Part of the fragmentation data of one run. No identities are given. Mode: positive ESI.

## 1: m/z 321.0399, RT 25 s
229.0280 6
191.0117 10
189.0327 12
177.0331 7
172.0285 5
171.0259 100
163.0542 3
163.0173 32
149.0014 8
145.0494 3
145.0063 3
137.0387 7
127.0395 6
121.0138 3

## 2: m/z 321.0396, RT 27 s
229.0253 7
209.0210 6
191.0124 19
177.0357 6
172.0278 10
171.0266 100
163.0168 43
161.0021 6
149.0009 15
145.0526 12
145.0087 6
137.0372 12
127.0387 18
85.0271 12

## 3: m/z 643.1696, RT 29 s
335.0850 3
334.0831 13
333.0793 100
185.0423 17
171.0260 30

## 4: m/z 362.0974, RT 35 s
279.0365 6
261.0267 6
219.0215 6
204.0598 6
203.0526 100
191.0357 8
189.0102 6
185.0406 28
177.0081 7
170.9966 5
145.0489 16
127.0392 35
97.0250 8
85.0293 23

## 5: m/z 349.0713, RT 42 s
257.0587 2
223.0393 5
205.0637 4
205.0283 13
203.0500 5
187.0486 2
186.0450 8
185.0418 100
181.0267 2
177.0338 14
161.0384 2
151.0533 6
149.0014 12

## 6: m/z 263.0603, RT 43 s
219.0169 13
208.9954 23
190.9861 17
182.0342 21
172.9769 18
168.0169 32
154.0197 35
154.0015 12
149.0091 16
140.0046 75
128.0222 31
126.0062 29
114.0064 100
105.0021 29

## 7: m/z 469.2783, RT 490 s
469.2784 100
314.2780 11
313.2726 28
157.0092 5

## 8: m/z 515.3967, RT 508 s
405.2532 17
388.2456 9
387.2440 28
351.2593 13
350.7586 43
350.2577 100
331.2165 45
313.2061 17
295.1937 8
231.1427 52
223.0500 22
149.0114 13
130.9992 8
112.0283 19

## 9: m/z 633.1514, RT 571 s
633.1486 100
373.0982 5
361.0221 4
358.0692 8
357.0674 16
356.0732 9
355.0655 9
301.0592 5
300.0633 5
299.0625 10
287.0066 8
285.0088 6
225.0508 4
223.0596 10

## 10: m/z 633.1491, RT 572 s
633.1497 100
373.0993 5
358.0717 7
357.0700 17
356.0721 9
355.0659 10
301.0600 7
300.0604 6
299.0606 6
287.0071 8
286.0072 6
285.0070 6
225.0583 7
223.0630 12

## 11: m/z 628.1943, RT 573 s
429.0901 13
371.1007 25
360.0242 10
359.0289 34
357.0640 15
356.0699 41
355.0696 100
300.0604 17
299.0623 52
297.0825 11
285.0099 48
281.0511 12
225.0431 27
223.0631 62

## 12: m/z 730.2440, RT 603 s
728.4543 8
727.9801 15
727.4811 18
605.5500 6
603.5424 8
365.1055 7
185.0771 7
184.0718 100

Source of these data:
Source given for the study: food metagenome
Acquired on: maXis
Study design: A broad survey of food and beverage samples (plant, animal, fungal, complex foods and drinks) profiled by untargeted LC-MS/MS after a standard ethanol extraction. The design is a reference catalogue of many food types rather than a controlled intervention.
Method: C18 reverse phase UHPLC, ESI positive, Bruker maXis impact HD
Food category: food_source_plant
Setting: solid material, frozen
Extract: ethanol-water (19:1)
Material: Hard_candy
Data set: GFOP - Food - Beverage - Data set 1
Accession: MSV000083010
